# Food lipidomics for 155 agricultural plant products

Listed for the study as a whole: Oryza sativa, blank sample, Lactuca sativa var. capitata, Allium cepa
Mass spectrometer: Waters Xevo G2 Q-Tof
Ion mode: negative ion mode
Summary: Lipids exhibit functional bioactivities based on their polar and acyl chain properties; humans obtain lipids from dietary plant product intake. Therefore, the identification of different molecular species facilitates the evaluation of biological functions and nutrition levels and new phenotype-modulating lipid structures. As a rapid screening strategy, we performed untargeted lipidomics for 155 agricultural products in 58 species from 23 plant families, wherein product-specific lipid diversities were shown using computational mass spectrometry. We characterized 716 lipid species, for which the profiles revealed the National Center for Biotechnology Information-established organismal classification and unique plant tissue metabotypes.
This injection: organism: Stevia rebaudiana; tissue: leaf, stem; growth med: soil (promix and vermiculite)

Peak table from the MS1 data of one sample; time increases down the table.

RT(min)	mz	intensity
1.10	671.458	3.0e2
1.10	197.807	2.5e2
1.10	162.840	2.2e2
1.11	257.824	2.1e2
1.11	100.931	5.3e2
1.11	137.004	2.9e2
1.12	221.843	5.2e2
1.12	144.881	3.1e2
1.12	373.201	1.8e2
1.14	447.094	5.5e2
1.14	495.259	6.5e2
1.14	353.089	3.0e2
1.15	100.933	5.7e2
1.15	671.472	2.5e2
1.15	322.713	4.5e2
1.15	178.975	1.7e2
1.16	515.123	4.3e2
1.16	158.977	3.3e2
1.17	219.846	7.0e2
1.17	136.046	3.1e2
1.17	197.808	3.1e2
1.17	320.707	2.4e2
1.18	210.951	3.2e2
1.18	771.183	1.8e2
1.18	341.043	2.8e2
1.18	144.879	2.2e2
1.18	693.458	1.9e2
1.19	255.825	3.1e2
1.19	206.976	2.3e2
1.20	137.008	2.8e2
1.20	120.055	2.1e2
1.20	132.869	1.8e2
1.20	261.892	1.7e2
1.20	447.099	6.0e2
1.21	252.992	1.8e2
1.21	223.841	1.7e2
1.22	134.863	4.2e2
1.22	693.446	1.9e2
1.22	257.818	3.4e2
1.23	671.474	2.7e2
1.23	142.882	1.8e2
1.24	320.718	3.3e2
1.24	106.040	3.1e2
1.25	695.464	4.9e2
1.25	197.809	2.4e2
1.25	144.882	2.0e2
1.25	206.974	2.3e2
1.25	109.040	6.4e2
1.25	162.836	1.7e2
1.26	255.821	3.7e2
1.26	671.461	2.6e2
1.26	134.866	2.1e2
1.26	187.945	1.6e2
1.27	771.167	2.9e2
1.27	256.950	1.9e2
1.27	160.848	1.6e2
1.27	210.949	5.0e2
1.27	696.472	1.6e2
1.28	257.823	3.7e2
1.28	162.841	2.6e2
1.28	320.713	3.8e2
1.28	137.010	2.1e2
1.30	255.825	2.6e2
1.30	562.311	2.4e2
1.30	671.472	1.7e2
1.30	771.191	1.5e2
1.32	693.443	3.5e2
1.32	669.448	2.0e2
1.33	160.842	2.2e2
1.34	197.808	5.0e2
1.35	671.473	3.0e2
1.35	158.979	3.0e2
1.35	206.972	2.8e2
1.35	221.841	4.8e2
1.36	142.879	1.9e2
1.39	771.184	2.3e2
1.43	487.196	6.6e2
1.43	763.435	5.6e2
1.43	668.464	5.1e2
1.43	361.225	3.6e2
1.45	481.254	7.2e2
1.45	277.146	2.9e2
1.45	384.233	2.4e2
1.46	174.954	1.9e2
1.48	158.977	6.4e2
1.49	144.881	4.6e2
1.52	157.930	2.4e2
1.52	297.241	2.1e2
1.52	881.473	2.0e2
1.54	897.478	2.4e2
1.54	177.901	1.7e2
1.54	447.087	5.3e2
1.54	182.836	2.6e2
1.54	490.120	4.3e2
1.54	142.883	2.5e2
1.54	513.101	2.0e2
1.54	146.939	1.6e2
1.55	789.406	3.9e2
1.55	479.223	3.8e2
1.55	257.814	2.4e2
1.55	480.223	2.3e2
1.55	132.870	2.1e2
1.55	551.277	1.9e2
1.56	109.041	6.5e2
1.56	529.209	5.7e2
1.56	931.485	5.6e2
1.56	210.948	4.1e2
1.56	548.128	3.8e2
1.56	401.231	2.4e2
1.56	115.925	2.0e2
1.57	317.213	4.5e2
1.57	550.289	2.3e2
1.57	128.035	1.8e2
1.58	885.485	6.3e2
1.58	485.283	5.1e2
1.58	513.314	4.3e2
1.58	549.139	1.6e2
1.59	137.010	3.0e2
1.59	803.426	1.6e2
1.59	901.476	4.7e2
1.59	355.203	4.5e2
1.59	182.840	3.6e2
1.59	357.221	3.5e2
1.60	564.332	6.0e2
1.60	488.112	5.3e2
1.60	134.868	1.9e2
1.61	921.466	4.1e2
1.61	187.944	2.2e2
1.61	116.926	1.8e2
1.61	160.840	1.7e2
1.61	886.493	6.8e2
1.61	930.470	4.5e2
1.61	693.444	2.8e2
1.61	101.935	2.0e2
1.61	167.877	2.0e2
1.62	937.466	2.1e2
1.62	199.804	4.3e2
1.62	671.465	2.7e2
1.62	946.465	2.1e2
1.62	123.057	1.7e2
1.63	695.469	4.9e2
1.63	132.865	2.4e2
1.63	477.278	3.3e2
1.63	206.972	2.0e2
1.64	353.091	3.5e2
1.64	901.463	3.0e2
1.64	515.119	3.3e2
1.64	178.976	2.2e2
1.64	142.883	2.0e2
1.65	737.419	2.2e2
1.65	901.480	2.3e2
1.65	964.485	2.1e2
1.65	697.478	1.7e2
1.66	320.717	2.8e2
1.66	257.818	2.3e2
1.67	195.810	4.5e2
1.68	883.474	4.3e2
1.68	255.823	3.3e2
1.68	320.225	2.1e2
1.68	132.873	1.8e2
1.68	929.469	5.2e2
1.69	741.446	1.6e2
1.69	206.978	2.0e2
1.70	515.124	4.3e2
1.70	101.937	2.2e2
1.70	485.277	1.6e2
1.70	696.471	2.8e2
1.70	929.486	3.3e2
1.70	695.460	3.2e2
1.71	197.806	5.5e2
1.71	367.239	1.9e2
1.71	821.512	1.8e2
1.71	206.972	1.6e2
1.71	919.446	1.5e2
1.71	448.160	1.5e2
1.72	322.711	2.4e2
1.72	671.481	2.2e2
1.72	881.488	1.5e2
1.73	771.191	2.0e2
1.73	692.390	4.0e2
1.73	320.233	3.6e2
1.73	132.868	2.2e2
1.73	353.089	1.5e2
1.74	695.454	2.8e2
1.74	116.930	2.3e2
1.74	320.229	2.3e2
1.74	137.009	1.6e2
1.75	769.438	2.0e2
1.75	120.057	1.9e2
1.75	819.498	1.7e2
1.75	447.098	4.6e2
1.75	669.430	1.7e2
1.76	671.470	4.0e2
1.76	322.716	3.4e2
1.76	134.866	1.6e2
1.76	737.417	4.4e2
1.76	199.806	2.7e2
1.77	339.201	5.8e2
1.77	160.843	2.2e2
1.78	615.389	3.5e2
